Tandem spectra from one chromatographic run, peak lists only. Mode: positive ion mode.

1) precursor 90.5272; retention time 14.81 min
data <- data.frame(productMz = c(78.000, 87.005, 88.004),
  intensity = c(10, 100, 5))

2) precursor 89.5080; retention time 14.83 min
data <- data.frame(productMz = c(78.000, 86.008, 87.005, 88.005),
  intensity = c(9, 8, 100, 2))

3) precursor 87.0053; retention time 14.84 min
data <- data.frame(productMz = c(77.002, 84.015, 87.007),
  intensity = c(33, 44, 100))

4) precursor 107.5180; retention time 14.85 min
data <- data.frame(productMz = c(77.002, 82.979, 84.016, 85.925, 86.008, 87.006, 88.952, 93.023, 95.013, 96.012, 97.951, 97.969, 99.011, 105.024),
  intensity = c(28, 8, 11, 25, 100, 53, 8, 29, 75, 19, 8, 11, 17, 14))

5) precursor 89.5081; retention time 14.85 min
data <- data.frame(productMz = c(78.000, 86.007, 87.005),
  intensity = c(13, 9, 100))

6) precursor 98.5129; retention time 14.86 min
data <- data.frame(productMz = c(77.003, 77.999, 86.008, 86.968, 87.005, 88.006, 90.947, 95.013, 96.011, 97.011),
  intensity = c(3, 9, 5, 2, 100, 3, 4, 8, 66, 4))

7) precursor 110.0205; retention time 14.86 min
data <- data.frame(productMz = c(78.001, 82.998, 86.007, 87.005, 88.006, 90.010, 95.013, 96.010, 98.015, 99.014, 99.949, 108.018, 110.022),
  intensity = c(11, 3, 7, 100, 2, 3, 4, 57, 6, 39, 5, 3, 5))

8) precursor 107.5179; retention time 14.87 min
data <- data.frame(productMz = c(77.002, 82.962, 82.979, 84.016, 86.007, 87.008, 93.021, 95.013, 96.025, 98.019, 99.004, 99.946, 104.018),
  intensity = c(29, 6, 8, 25, 100, 32, 46, 29, 7, 11, 17, 6, 16))

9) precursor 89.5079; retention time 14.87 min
data <- data.frame(productMz = c(78.000, 86.007, 87.005, 88.007),
  intensity = c(12, 9, 100, 2))

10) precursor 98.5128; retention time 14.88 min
data <- data.frame(productMz = c(78.000, 82.998, 86.010, 87.005, 88.002, 90.948, 95.012, 96.009, 97.000, 97.012),
  intensity = c(9, 3, 6, 100, 2, 4, 4, 42, 3, 5))

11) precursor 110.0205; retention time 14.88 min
data <- data.frame(productMz = c(78.000, 82.998, 86.008, 87.005, 88.005, 90.949, 95.013, 96.010, 98.015, 99.014, 99.949, 105.015, 108.019, 110.021),
  intensity = c(15, 3, 6, 100, 3, 3, 4, 45, 4, 32, 5, 3, 2, 3))

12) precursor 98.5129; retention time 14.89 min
data <- data.frame(productMz = c(78.000, 82.998, 86.007, 87.006, 88.006, 89.002, 90.010, 90.950, 95.012, 96.011, 97.011),
  intensity = c(15, 3, 2, 100, 5, 2, 2, 6, 2, 65, 5))

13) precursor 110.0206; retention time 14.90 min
data <- data.frame(productMz = c(78.000, 86.008, 87.005, 90.009, 90.948, 95.014, 96.010, 98.015, 99.014, 99.948, 105.015, 108.019, 110.020),
  intensity = c(13, 7, 100, 2, 2, 3, 47, 6, 30, 4, 5, 3, 3))

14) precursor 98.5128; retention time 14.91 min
data <- data.frame(productMz = c(78.000, 86.007, 87.005, 88.006, 90.949, 95.013, 96.010, 97.012),
  intensity = c(9, 7, 100, 3, 9, 4, 55, 7))

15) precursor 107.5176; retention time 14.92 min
data <- data.frame(productMz = c(77.003, 78.002, 84.019, 85.016, 86.008, 87.005, 93.020, 94.023, 95.012, 96.943, 97.955, 98.013, 102.015, 105.035),
  intensity = c(14, 13, 11, 9, 100, 53, 27, 11, 41, 10, 11, 15, 11, 10))

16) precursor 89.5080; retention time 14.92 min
data <- data.frame(productMz = c(78.000, 82.997, 86.008, 87.005),
  intensity = c(11, 2, 7, 100))

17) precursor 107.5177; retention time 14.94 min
data <- data.frame(productMz = c(75.010, 77.005, 78.003, 84.014, 86.008, 86.050, 87.005, 89.931, 90.954, 93.020, 95.012, 96.009, 97.954, 98.946),
  intensity = c(26, 32, 12, 30, 100, 17, 39, 11, 13, 31, 73, 13, 17, 12))

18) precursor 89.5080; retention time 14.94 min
data <- data.frame(productMz = c(78.000, 86.007, 87.005),
  intensity = c(9, 11, 100))

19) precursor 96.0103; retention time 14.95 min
data <- data.frame(productMz = c(77.002, 78.001, 82.998, 86.008, 87.006, 88.953, 90.947, 96.011),
  intensity = c(2, 8, 3, 15, 100, 4, 9, 38))

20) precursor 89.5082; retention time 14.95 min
data <- data.frame(productMz = c(78.000, 86.008, 87.005),
  intensity = c(12, 6, 100))

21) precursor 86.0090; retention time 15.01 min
data <- data.frame(productMz = c(75.010, 77.010, 78.000, 78.999, 81.998, 84.017, 86.007),
  intensity = c(17, 18, 100, 18, 20, 22, 82))

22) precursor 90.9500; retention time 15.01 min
data <- data.frame(productMz = c(78.000, 81.039, 81.940, 87.006, 87.056, 90.948),
  intensity = c(8, 2, 3, 100, 2, 24))

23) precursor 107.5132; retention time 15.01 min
data <- data.frame(productMz = c(78.000, 86.008, 87.006, 90.949, 95.011, 96.010, 99.949, 105.014),
  intensity = c(11, 12, 100, 4, 3, 34, 10, 2))

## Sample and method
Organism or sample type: Mus musculus
MS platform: maXis
Preparation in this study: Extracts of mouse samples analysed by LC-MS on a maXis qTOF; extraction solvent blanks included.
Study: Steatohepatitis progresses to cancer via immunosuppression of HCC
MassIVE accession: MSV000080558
